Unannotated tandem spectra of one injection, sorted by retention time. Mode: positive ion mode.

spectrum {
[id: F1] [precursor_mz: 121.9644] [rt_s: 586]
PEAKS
{109.514, 11.49}
{121.966, 100.00}
}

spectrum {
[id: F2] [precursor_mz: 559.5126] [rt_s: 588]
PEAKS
{90.977, 3.53}
{101.074, 0.78}
{158.960, 1.63}
{184.888, 0.71}
{216.921, 1.77}
{226.915, 0.90}
{226.951, 4.93}
{227.963, 0.71}
{234.068, 0.61}
{282.271, 0.99}
{287.095, 0.90}
{311.210, 0.78}
{352.895, 0.85}
{354.893, 1.41}
{373.904, 0.71}
{391.154, 0.59}
{421.049, 0.71}
{452.149, 0.61}
{529.928, 0.85}
{556.541, 1.56}
{557.329, 0.64}
{559.518, 100.00}
}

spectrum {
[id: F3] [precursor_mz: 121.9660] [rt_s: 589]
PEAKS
{121.093, 8.80}
{121.939, 6.84}
{121.967, 100.00}
{122.095, 6.19}
}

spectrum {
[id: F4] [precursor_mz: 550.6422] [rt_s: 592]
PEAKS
{134.132, 30.16}
{140.062, 14.53}
{162.902, 16.21}
{174.940, 15.08}
{219.079, 14.53}
{223.201, 15.64}
{226.951, 35.20}
{236.100, 17.32}
{244.078, 20.67}
{297.281, 15.08}
{298.320, 27.93}
{298.350, 100.00}
{299.353, 35.20}
{333.876, 24.02}
{340.957, 14.53}
{345.016, 17.87}
{368.989, 24.02}
{392.825, 14.53}
{484.990, 19.55}
{507.195, 15.64}
{548.531, 14.53}
{548.618, 28.48}
}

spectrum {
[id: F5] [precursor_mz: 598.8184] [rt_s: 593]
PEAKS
{90.977, 20.95}
{132.988, 5.13}
{158.964, 67.33}
{159.972, 5.55}
{190.920, 6.98}
{200.951, 13.15}
{218.209, 5.34}
{226.918, 9.65}
{226.952, 100.00}
{228.957, 5.34}
{294.944, 12.73}
{295.068, 5.55}
{313.277, 11.29}
{324.896, 6.37}
{362.928, 29.79}
{394.887, 8.83}
{430.917, 18.27}
{457.265, 5.55}
{531.081, 5.13}
{534.977, 7.80}
{596.646, 6.98}
{597.293, 6.16}
}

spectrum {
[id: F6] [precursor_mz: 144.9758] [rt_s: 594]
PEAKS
{121.966, 100.00}
{123.966, 8.00}
{131.960, 10.29}
}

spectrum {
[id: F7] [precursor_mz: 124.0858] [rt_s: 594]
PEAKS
{83.058, 0.97}
{96.088, 0.52}
{124.087, 100.00}
}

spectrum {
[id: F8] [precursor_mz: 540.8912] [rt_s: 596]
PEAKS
{90.976, 26.78}
{135.005, 11.94}
{146.971, 10.32}
{200.952, 55.81}
{218.920, 8.71}
{254.180, 10.00}
{281.296, 10.97}
{282.281, 100.00}
{283.277, 45.48}
{284.284, 23.88}
{299.302, 14.51}
{306.892, 10.64}
{308.968, 12.90}
{310.325, 8.71}
{311.296, 17.42}
{336.933, 11.61}
{404.928, 12.59}
{407.016, 14.20}
{418.989, 9.68}
{474.993, 11.61}
{537.547, 27.42}
{538.538, 33.23}
}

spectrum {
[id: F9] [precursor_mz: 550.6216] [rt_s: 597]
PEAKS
{90.975, 14.42}
{155.966, 11.63}
{158.965, 24.65}
{209.232, 12.10}
{216.917, 24.65}
{226.944, 16.28}
{227.955, 17.21}
{243.942, 32.09}
{276.054, 11.63}
{276.940, 23.72}
{279.270, 12.56}
{294.962, 17.67}
{297.984, 12.56}
{298.349, 100.00}
{312.005, 12.56}
{412.880, 17.21}
{425.020, 12.56}
{480.956, 13.02}
{482.261, 12.10}
{512.975, 15.81}
{548.324, 15.35}
{548.618, 14.89}
}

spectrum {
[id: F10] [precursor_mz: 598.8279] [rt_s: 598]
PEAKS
{90.976, 25.42}
{132.964, 5.30}
{158.964, 32.35}
{184.881, 6.40}
{226.952, 100.00}
{228.966, 10.24}
{243.940, 5.67}
{294.940, 10.05}
{300.989, 5.30}
{312.341, 10.42}
{314.273, 5.48}
{326.903, 8.96}
{327.942, 5.48}
{362.929, 38.40}
{415.042, 6.58}
{435.012, 6.03}
{452.829, 6.22}
{530.973, 5.85}
{577.520, 7.13}
{596.397, 6.03}
{596.564, 6.58}
{596.669, 5.85}
}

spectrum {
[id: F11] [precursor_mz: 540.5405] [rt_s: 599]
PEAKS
{90.974, 10.16}
{200.950, 24.52}
{256.234, 6.90}
{256.268, 16.48}
{257.264, 11.30}
{266.282, 11.11}
{281.298, 10.73}
{282.280, 100.00}
{283.277, 25.10}
{284.295, 18.40}
{299.311, 6.90}
{300.309, 8.04}
{302.307, 7.47}
{311.300, 6.90}
{323.002, 6.51}
{336.928, 18.97}
{472.956, 12.65}
{522.521, 26.83}
{537.535, 32.96}
{538.484, 6.71}
{538.538, 30.27}
{540.534, 77.59}
}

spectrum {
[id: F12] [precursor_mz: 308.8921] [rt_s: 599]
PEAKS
{90.976, 100.00}
{172.979, 31.82}
{175.039, 51.53}
{184.879, 24.24}
{184.921, 37.89}
{210.011, 34.86}
{239.051, 43.95}
{240.909, 34.86}
{241.990, 36.36}
{253.134, 48.47}
{307.163, 25.76}
}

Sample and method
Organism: Homo sapiens
MS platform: impact
Study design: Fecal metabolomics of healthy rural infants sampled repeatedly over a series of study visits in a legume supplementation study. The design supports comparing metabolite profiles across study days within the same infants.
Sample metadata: method: C18 reverse phase, ESI positive, Maxis Impact HD; extract: ethanol-water (9:1); clinical group: healthy; time: day 6; material: feces
Dataset: Malawi Legume Study
Accession: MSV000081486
